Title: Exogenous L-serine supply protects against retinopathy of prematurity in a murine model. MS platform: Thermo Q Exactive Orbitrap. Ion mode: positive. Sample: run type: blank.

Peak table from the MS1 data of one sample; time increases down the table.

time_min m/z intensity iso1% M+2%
1.85 118.0611 2.1e4 - -
1.85 141.0849 1.1e4 - -
1.85 192.0872 8.8e3 - -
1.85 103.1232 7.1e3 - -
1.87 146.9476 1.6e4 - -
1.87 123.1168 6.4e3 - -
1.89 169.1330 6.3e3 - -
1.94 192.8871 3.4e4 - -
1.94 120.0475 1.3e4 - -
1.94 387.1354 6.8e3 - -
1.94 177.1268 6.2e3 - -
1.96 310.1305 8.7e3 - -
1.96 304.2472 8.1e3 - -
1.96 135.1013 6.9e3 - -
1.96 244.0921 6.2e3 - -
1.98 170.0919 5.5e4 - -
1.98 167.0922 5.4e4 - -
1.98 144.0765 5.4e4 - -
1.98 142.0609 5.1e4 - -
1.98 99.0668 5.1e4 - -
1.98 123.0665 5.0e4 - -
1.98 153.0766 4.9e4 - -
1.98 142.0972 4.7e4 - -
1.98 89.0350 4.7e4 - -
1.98 139.0975 4.1e4 - -
1.98 129.0657 4.0e4 - -
1.98 158.0920 4.0e4 - -
1.98 179.0921 3.9e4 - -
1.98 130.0973 3.9e4 - -
1.98 115.0503 3.6e4 - -
1.98 169.1078 3.5e4 - -
1.98 100.0396 3.5e4 - -
1.98 86.0717 3.4e4 - -
1.98 171.0870 3.2e4 - -
1.98 100.0872 3.1e4 - -
1.98 126.1025 3.1e4 - -
1.98 143.0813 3.0e4 - -
1.98 197.1027 3.0e4 - -
1.98 145.0968 3.0e4 - -
1.98 168.0761 2.9e4 - -
1.98 183.0870 2.9e4 - -
1.98 99.0920 2.9e4 - -
1.98 118.0611 2.8e4 - -
1.98 132.0766 2.8e4 - -
1.98 133.0605 2.6e4 - -
1.98 185.1026 2.4e4 - -
1.98 157.0715 2.4e4 - -
1.98 147.0759 2.3e4 - -
1.98 128.0453 2.3e4 - -
1.98 113.0823 2.3e4 - -
1.98 194.1031 2.2e4 - -
1.98 184.1075 2.2e4 - -
1.98 182.0917 2.1e4 - -
1.98 71.0609 2.1e4 - -
1.98 129.0769 2.1e4 - -
1.98 154.0606 2.0e4 - -
1.98 114.0550 2.0e4 - -
1.98 164.0927 2.0e4 - -
1.98 180.0873 1.9e4 - -
1.98 119.0815 1.9e4 - -
1.98 146.0920 1.9e4 - -
1.98 105.0661 1.8e4 - -
1.98 186.0867 1.7e4 - -
1.98 178.1081 1.7e4 - -
1.98 181.0714 1.6e4 - -
1.98 210.0978 1.6e4 - -
1.98 159.0759 1.6e4 - -
1.98 209.1026 1.6e4 - -
1.98 199.0818 1.4e4 - -
1.98 224.1134 1.3e4 - -
1.98 208.1185 1.3e4 - -
1.98 236.1132 1.1e4 - -
1.98 220.1185 1.1e4 - -
1.98 161.0915 1.1e4 - -
1.98 200.1022 9.3e3 - -
1.98 194.0917 8.6e3 - -
1.98 138.0771 8.5e3 - -
1.98 142.0496 7.2e3 - -
1.98 153.1017 6.2e3 - -
2.00 196.0821 7.7e3 - -
2.02 130.0497 7.0e3 - -
2.04 222.0977 7.5e3 - -
2.09 147.9769 1.2e4 - -
2.09 122.0600 6.4e3 - -
2.11 127.0751 7.5e3 - -
2.11 279.2309 6.2e3 - -
2.15 145.9788 2.5e4 - -
2.15 154.0858 9.0e3 - -
2.15 111.0804 7.8e3 - -
2.15 415.2101 6.3e3 - -
2.17 145.0131 3.5e4 - -
2.17 147.0122 1.5e4 - -
2.17 199.9846 7.5e3 - -
2.20 258.9748 6.4e3 - -
2.22 116.0455 7.2e3 - -
2.22 224.0440 6.1e3 - -
2.24 259.1221 1.0e4 - -
2.24 229.2349 6.8e3 - -
2.26 221.8966 1.5e4 - -
2.26 74.0853 1.1e4 - -
2.26 204.0136 8.0e3 - -
2.26 399.3457 7.5e3 - -
2.26 159.1568 6.4e3 - -
2.28 113.0540 8.9e3 - -
2.28 515.4114 8.6e3 - -
2.28 173.0802 7.9e3 - -
2.28 234.9109 6.2e3 - -
2.31 144.9496 3.5e4 - -
2.31 73.0653 6.8e3 - -
2.31 98.0967 6.4e3 - -
2.33 149.0130 1.7e4 - -
2.33 126.0218 1.1e4 - -
2.33 78.3694 8.5e3 - -
2.33 385.1770 8.4e3 - -
2.33 172.0419 6.8e3 - -
2.33 311.2613 6.6e3 - -
2.33 205.1077 6.4e3 - -
2.35 132.9645 1.9e4 - -
2.35 373.1199 6.7e3 - -
2.35 125.0959 6.6e3 - -
2.39 210.8981 1.1e4 - -
2.42 145.0141 2.6e4 - -
2.42 74.0856 1.0e4 - -
2.44 274.2731 6.0e3 - -
2.46 105.0449 1.7e4 - -
2.46 170.1534 9.2e3 - -
2.46 240.0000 8.3e3 - -
2.46 191.1100 7.4e3 - -
2.46 379.2369 7.2e3 - -
2.46 209.1529 6.7e3 - -
2.48 74.1087 1.2e4 - -
2.48 151.0112 8.5e3 - -
2.48 279.0107 7.5e3 - -
2.48 124.1119 6.8e3 - -
2.50 166.0205 1.9e4 - -
2.50 219.8984 1.5e4 - -
2.50 151.0861 7.6e3 - -
2.50 195.1567 6.0e3 - -
2.52 297.0213 2.2e4 - -
2.52 750.5610 1.8e4 42 -
2.52 388.3410 1.6e4 - -
2.52 664.4555 1.1e4 - -
2.52 84.7706 1.1e4 - -
2.52 412.8890 1.1e4 - -
2.52 469.9371 1.0e4 - -
2.52 474.8923 1.0e4 - -
2.52 315.2996 9.7e3 - -
2.52 292.1200 9.5e3 - -
2.52 273.0391 9.0e3 - -
2.52 108.0809 8.9e3 - -
2.52 152.1066 8.7e3 - -
2.52 215.1570 8.6e3 - -
2.52 304.2473 8.5e3 - -
2.52 447.3951 8.5e3 - -
2.52 134.0163 8.2e3 - -
2.52 78.3692 7.6e3 - -
2.52 123.1167 7.2e3 - -
2.52 353.8898 7.0e3 - -
2.52 118.0319 7.0e3 - -
2.52 415.2105 6.9e3 - -
2.52 722.6475 6.9e3 - -
2.52 222.0002 6.8e3 - -
2.52 292.0740 6.7e3 - -
2.55 112.0619 7.3e3 - -
2.57 196.8837 6.0e3 - -
2.59 83.0860 6.9e3 - -
2.61 205.1077 6.8e3 - -
2.64 144.0765 5.3e4 - -
2.64 89.0350 5.1e4 - -
2.64 170.0919 5.0e4 - -
2.64 158.0920 4.9e4 - -
2.64 142.0609 4.8e4 - -
2.64 153.0766 4.6e4 - -
2.64 129.0657 4.6e4 - -
2.64 142.0972 4.3e4 - -
2.64 179.0921 4.2e4 - -
2.64 139.0975 3.9e4 - -
2.64 130.0973 3.4e4 - -
2.64 132.0765 3.3e4 - -
2.64 169.1078 3.2e4 - -
2.64 118.0611 3.2e4 - -
2.64 169.0716 3.0e4 - -
2.64 145.0968 3.0e4 - -
2.64 139.0612 3.0e4 - -
2.64 143.0813 2.9e4 - -
2.64 197.1026 2.9e4 - -
2.64 127.0613 2.9e4 - -
2.64 183.0871 2.8e4 - -
2.64 100.0872 2.8e4 - -
2.64 115.0503 2.7e4 - -
2.64 171.0871 2.7e4 - -
2.64 124.0505 2.5e4 - -
2.64 126.1025 2.3e4 - -
2.64 181.1077 2.2e4 - -
2.64 157.0715 2.2e4 - -
2.64 105.0661 2.0e4 - -
2.64 133.0605 2.0e4 - -
2.64 146.0920 2.0e4 - -
2.64 182.0918 1.9e4 - -
2.64 119.0815 1.9e4 - -
